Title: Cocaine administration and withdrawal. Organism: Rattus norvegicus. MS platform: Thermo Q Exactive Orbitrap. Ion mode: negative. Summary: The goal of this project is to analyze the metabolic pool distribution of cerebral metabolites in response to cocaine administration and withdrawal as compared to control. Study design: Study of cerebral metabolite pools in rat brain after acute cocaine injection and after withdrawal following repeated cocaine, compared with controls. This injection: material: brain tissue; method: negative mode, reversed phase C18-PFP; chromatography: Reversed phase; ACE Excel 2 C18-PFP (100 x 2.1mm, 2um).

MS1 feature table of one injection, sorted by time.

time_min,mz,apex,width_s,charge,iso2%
2.47,549.2,9.9e3,2,1,-
2.47,457.0,8.3e3,3,-,-
2.47,537.1,6.5e3,3,-,-
2.47,912.4,6.4e3,3,-,-
2.47,275.2,1.9e4,2,-,-
2.47,468.1,7.8e3,2,1,-
2.47,578.3,7.3e3,2,-,-
2.48,222.2,1.5e4,2,-,-
2.48,446.1,1.4e4,2,1,-
2.48,227.1,8.7e3,3,-,-
2.49,417.3,8.6e3,3,-,-
2.49,658.2,8.5e3,2,-,-
2.49,206.1,7.2e3,3,-,-
2.49,297.1,7.1e3,2,-,-
2.49,916.0,5.7e3,5,-,-
2.50,657.2,9.5e3,3,-,-
2.50,351.2,6.9e3,3,-,-
2.51,884.6,2.0e4,3,-,-
2.51,912.6,1.8e4,2,1,-
2.51,380.2,1.1e4,3,-,-
2.52,884.9,1.9e4,5,-,-
2.52,450.2,9.5e3,2,-,-
2.53,954.8,2.1e4,3,-,-
2.53,822.7,1.7e4,3,1,-
2.53,245.2,1.1e4,3,-,-
2.53,954.0,8.4e3,4,-,-
2.54,856.7,9.2e3,3,-,-
2.54,965.0,6.0e3,3,-,-
2.55,126.1,1.7e4,2,-,-
2.56,221.1,1.8e4,2,-,-
2.56,549.2,1.3e4,2,1,-
2.56,578.2,7.0e3,2,1,-
2.56,661.3,6.6e3,5,-,-
2.56,214.1,1.2e4,2,-,-
2.56,462.2,7.4e3,2,-,-
2.56,145.0,6.8e3,2,-,-
2.57,144.0,2.2e4,2,-,-
2.57,389.2,1.8e4,2,-,-
2.57,427.3,6.0e3,2,-,-
2.58,576.2,2.6e4,4,1,-
